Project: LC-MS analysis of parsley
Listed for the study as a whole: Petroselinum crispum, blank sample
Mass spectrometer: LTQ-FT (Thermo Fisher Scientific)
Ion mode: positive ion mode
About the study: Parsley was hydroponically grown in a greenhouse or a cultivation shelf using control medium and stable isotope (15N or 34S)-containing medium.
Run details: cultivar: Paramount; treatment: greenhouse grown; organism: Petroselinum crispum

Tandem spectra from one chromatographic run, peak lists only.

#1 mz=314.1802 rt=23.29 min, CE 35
mz,intensity
269.014,100
106.997,94
296.151,83
296.978,81
134.921,37
278.977,36
300.102,17
268.114,15
295.260,15
271.103,14
132.041,13
286.301,8
260.928,8
270.061,6
152.006,6
225.255,5
305.276,4
299.059,4
267.116,4

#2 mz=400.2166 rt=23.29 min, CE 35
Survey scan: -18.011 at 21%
mz,intensity
131.968,100
269.014,6

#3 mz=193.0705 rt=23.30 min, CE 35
mz,intensity
146.881,100
175.022,49
156.953,46
164.903,24
129.004,11
176.047,10
162.960,8
136.993,5
148.060,5
116.942,5
161.005,3

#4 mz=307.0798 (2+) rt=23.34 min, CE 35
mz,intensity
355.163,100
129.918,92
298.526,89
484.135,66
275.598,52
269.526,40
242.707,36
538.245,18
409.104,11
164.056,7
299.180,5
381.067,5
270.142,4
289.037,3
261.084,3
178.904,3

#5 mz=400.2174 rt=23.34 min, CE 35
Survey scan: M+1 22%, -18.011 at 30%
mz,intensity
132.002,100
381.957,3

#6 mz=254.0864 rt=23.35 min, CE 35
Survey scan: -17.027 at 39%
mz,intensity
236.799,100
219.008,71
235.856,38
209.988,9
205.984,5
194.107,5
145.922,4
208.152,4
140.104,4
176.153,3

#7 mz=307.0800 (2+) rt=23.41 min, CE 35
mz,intensity
355.103,100
129.952,86
298.557,79
484.089,66
275.613,41
269.587,29
242.531,25
538.169,14
409.198,11
164.042,7
381.026,5
260.777,5
289.047,5
243.175,4
466.070,4
176.034,3
179.016,3

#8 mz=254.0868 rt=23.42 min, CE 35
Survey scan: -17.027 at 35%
mz,intensity
236.862,100
218.917,66
236.052,50
218.259,23
208.039,11
210.110,11
206.081,9
194.100,7
145.959,6
150.053,3
139.979,3

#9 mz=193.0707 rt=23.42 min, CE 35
mz,intensity
146.851,100
175.003,50
157.095,40
164.823,23
129.009,10
176.119,10
162.971,9
147.999,7
137.005,6
152.020,4
118.933,4
148.940,4

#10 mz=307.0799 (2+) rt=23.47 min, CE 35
mz,intensity
355.122,100
298.515,90
129.926,78
484.091,62
275.574,41
242.699,36
269.535,31
538.156,15
409.212,13
164.155,12
289.152,10
260.942,6
380.933,6
176.064,4
356.135,4
299.188,4
466.174,3

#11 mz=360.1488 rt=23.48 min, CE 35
mz,intensity
324.742,100
341.696,47
270.287,37
322.309,34
295.359,29
180.048,21
312.116,21
197.978,20
343.151,19
294.047,14
313.895,11
350.731,11
297.032,10
152.145,10
197.163,10
332.183,7
306.753,7
253.899,7
135.911,6
165.015,6
177.882,5
298.171,5
289.239,5
300.952,5
144.914,5
286.108,5
204.216,5
220.046,5
271.937,5
314.679,4
199.022,4
247.175,3
128.969,3
316.150,3

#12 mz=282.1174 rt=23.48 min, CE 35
mz,intensity
199.942,100
264.097,83
265.950,56
235.842,27
173.961,19
237.021,14
119.856,13
265.061,12
273.247,11
150.149,11
204.146,9
221.811,9
205.071,9
241.048,9
254.031,8
266.825,7
250.222,6
228.056,6
193.938,6
131.961,6
237.992,6
169.888,6
209.957,6
223.976,5
214.978,5
175.027,5
169.087,5
167.025,5
192.770,4
127.970,4
232.988,4
178.192,4
240.203,4
155.072,4
195.201,3
179.057,3

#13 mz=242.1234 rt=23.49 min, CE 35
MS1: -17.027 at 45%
mz,intensity
224.049,100
183.021,44
196.113,42
225.058,24
200.929,21
214.070,20
181.985,20
207.066,16
197.216,15
126.015,13
206.049,13
153.886,9
200.186,8
145.077,7
180.048,7
84.061,6
211.817,6
141.883,6
185.007,5
194.186,5
129.989,4
127.913,4
189.196,4
143.967,4
128.937,4
149.943,3
114.098,3

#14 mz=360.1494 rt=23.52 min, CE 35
mz,intensity
342.022,100
342.889,68
341.384,67
325.280,31
351.206,30
306.773,28
315.334,27
248.082,25
289.041,22
270.014,16
180.114,16
322.256,16
277.953,15
314.153,14
298.220,14
195.934,14
272.027,11
228.156,10
295.221,10
297.353,9
144.820,8
316.210,8
196.883,7
132.013,7
162.854,7
230.160,6
147.980,6
300.925,6
204.046,6
319.021,5
160.009,5
299.133,5
270.979,5
303.096,5
217.082,4
195.127,4

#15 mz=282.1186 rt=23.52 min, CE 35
mz,intensity
199.964,100
264.055,100
173.978,90
235.840,90
266.084,87
265.222,43
220.105,22
241.107,21
267.066,20
246.293,17
165.947,17
150.098,16
205.041,16
169.981,15
185.152,15
254.064,15
245.192,14
216.001,12
132.025,11
116.953,11
263.062,11
178.115,11
212.117,11
198.047,10
158.974,9
195.151,9
221.995,9
171.914,9
211.229,9
247.141,9
190.212,8
98.063,8
187.919,7
238.272,7
255.045,7
163.915,7

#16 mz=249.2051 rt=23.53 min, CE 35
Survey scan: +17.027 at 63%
mz,intensity
172.904,100
231.023,26
114.929,25
116.976,15
203.064,10
174.974,9
193.093,8
205.011,3
220.997,3
189.030,3

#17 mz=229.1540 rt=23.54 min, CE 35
mz,intensity
141.972,100
211.045,17
69.975,17
169.923,10
123.921,7
147.010,4
129.053,3
113.894,3

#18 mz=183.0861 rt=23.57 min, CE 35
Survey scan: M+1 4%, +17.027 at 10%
mz,intensity
164.939,100
147.033,56
141.979,15
128.961,9
166.031,4
68.966,3

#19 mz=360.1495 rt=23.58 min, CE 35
mz,intensity
342.800,100
341.792,94
325.267,34
270.085,27
197.936,24
322.117,21
295.314,19
306.796,15
332.143,14
289.219,11
300.976,11
129.876,9
243.203,5
351.710,5
177.851,4
223.195,4
179.976,3
327.925,3
284.224,3
215.798,3

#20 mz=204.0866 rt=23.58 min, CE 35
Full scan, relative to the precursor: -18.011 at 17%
mz,intensity
158.049,100
168.042,50
144.980,41
185.988,39
59.927,37
126.038,33
133.979,33
114.001,30
162.976,26
156.012,21
143.925,17
187.067,16
138.018,9
84.900,8
96.021,7
162.213,6
126.935,5
150.128,4
176.106,4
70.963,4
180.928,4
147.106,3

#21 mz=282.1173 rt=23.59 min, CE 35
mz,intensity
199.800,100
264.070,87
266.111,32
235.976,31
236.914,26
173.867,23
150.108,22
177.131,16
215.211,14
212.160,12
254.024,10
217.959,10
219.020,9
273.699,9
222.143,7
225.104,7
160.052,7
239.129,6
268.163,6
247.094,6
109.017,6
265.148,6
133.999,6
94.878,6
201.004,5
149.148,5
87.880,5
237.930,5
165.075,5
175.150,5
203.758,4
209.097,4
130.098,4
193.063,3
121.040,3
169.878,3

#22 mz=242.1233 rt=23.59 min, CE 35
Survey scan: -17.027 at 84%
mz,intensity
224.044,100
225.058,30
195.915,27
183.049,26
201.044,17
182.087,16
214.100,12
197.034,12
206.102,10
212.168,9
163.947,8
206.961,7
194.034,6
109.127,5
178.160,5
125.935,5
83.969,5
145.946,4
228.248,4
98.026,4
180.127,4
124.015,4
174.016,4
199.986,4
138.134,3
148.159,3

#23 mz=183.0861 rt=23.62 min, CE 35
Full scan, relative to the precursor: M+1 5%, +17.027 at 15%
mz,intensity
164.936,100
146.929,54
141.927,15
128.956,10
165.971,4
111.007,4
68.960,3

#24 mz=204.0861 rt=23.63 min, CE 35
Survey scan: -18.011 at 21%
mz,intensity
158.119,100
168.038,88
59.915,64
145.008,58
185.982,58
162.972,50
125.931,41
134.069,40
113.998,39
143.940,26
187.015,23
137.994,22
156.018,15
95.958,13
84.908,13
161.926,11
180.842,8
83.929,6
126.970,6
160.092,5
71.020,5
96.932,4
150.083,4
176.142,3
147.150,3
98.980,3

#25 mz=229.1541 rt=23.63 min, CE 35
mz,intensity
141.986,100
211.009,19
69.897,18
169.918,11
124.048,6
114.028,3
146.992,3

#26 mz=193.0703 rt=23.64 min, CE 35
mz,intensity
146.936,100
174.894,40
156.936,29
164.867,13
128.957,8
176.066,7
137.025,5
148.030,5
163.087,4
164.174,3
117.142,3
135.165,3

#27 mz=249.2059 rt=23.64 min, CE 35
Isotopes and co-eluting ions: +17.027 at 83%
mz,intensity
172.939,100
231.087,30
114.976,28
117.018,11
202.934,7
174.986,7
100.906,7
193.097,7
221.158,4
132.947,4
190.862,4

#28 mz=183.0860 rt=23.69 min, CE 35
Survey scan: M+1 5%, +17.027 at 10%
mz,intensity
164.952,100
146.946,54
141.909,14
128.998,9
166.057,6
98.967,3

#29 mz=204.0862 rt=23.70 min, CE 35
mz,intensity
168.017,100
158.075,89
185.996,82
59.948,72
114.014,70
163.028,63
145.034,60
126.058,59
187.031,33
144.025,33
95.858,27
156.030,24
134.030,24
137.996,21
180.945,16
162.188,14
84.869,9
127.028,9
150.082,8
176.024,7
97.002,5
84.077,5
133.147,4
108.944,4

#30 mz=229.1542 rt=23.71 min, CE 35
mz,intensity
141.982,100
69.916,16
211.054,13
170.028,9
123.916,8

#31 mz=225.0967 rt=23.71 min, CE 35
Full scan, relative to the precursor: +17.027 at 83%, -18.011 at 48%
mz,intensity
206.986,100
209.124,12
208.095,8
188.998,6
183.953,6
197.120,5
86.894,5
179.032,4
120.911,4
119.040,3
181.069,3
138.912,3
104.934,3

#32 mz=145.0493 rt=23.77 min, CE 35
mz,intensity
126.932,100
98.917,28

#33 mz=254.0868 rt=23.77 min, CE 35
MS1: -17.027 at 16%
mz,intensity
236.854,100
236.108,98
219.011,76
218.240,33
194.071,20
206.058,17
210.139,16
208.108,15
226.182,10
209.193,8
150.014,7
146.092,6
176.047,5
212.877,4
192.137,4

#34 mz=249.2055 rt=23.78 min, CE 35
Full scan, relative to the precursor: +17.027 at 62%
mz,intensity
173.024,100
114.900,34
231.042,27
116.930,16
174.909,12
202.956,10
192.994,6
100.907,5
207.150,3

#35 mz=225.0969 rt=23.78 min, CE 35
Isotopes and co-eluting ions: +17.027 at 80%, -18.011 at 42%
mz,intensity
207.000,100
209.071,12
208.106,8
189.081,6
183.959,5
136.943,5
179.117,4
197.103,4
118.977,4
161.016,4
86.964,4
165.000,3
183.217,3

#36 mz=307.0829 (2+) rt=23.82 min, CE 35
mz,intensity
355.085,100
129.953,94
298.501,87
484.099,69
275.641,48
269.660,38
242.633,31
538.198,17
409.153,16
164.117,9
289.068,9
381.037,6
176.109,6
299.231,5
260.539,4
485.177,4
356.129,3

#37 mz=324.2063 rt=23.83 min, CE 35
mz,intensity
268.167,100

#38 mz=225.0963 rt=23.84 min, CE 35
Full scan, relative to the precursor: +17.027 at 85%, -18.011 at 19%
mz,intensity
206.975,100
209.010,13
208.028,8
178.983,8
184.038,6
181.182,5
188.990,5
118.924,4
197.037,4
104.993,3
160.973,3

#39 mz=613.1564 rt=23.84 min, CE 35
mz,intensity
484.191,100
355.203,92
595.177,26
466.123,8
409.070,4
451.223,4

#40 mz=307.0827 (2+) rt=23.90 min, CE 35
mz,intensity
355.085,100
129.937,92
298.581,79
484.133,66
275.543,43
269.637,39
242.565,22
538.193,14
164.007,12
409.118,12
289.226,9
176.089,8
260.835,7
380.982,6
243.176,4
299.221,4
356.078,3
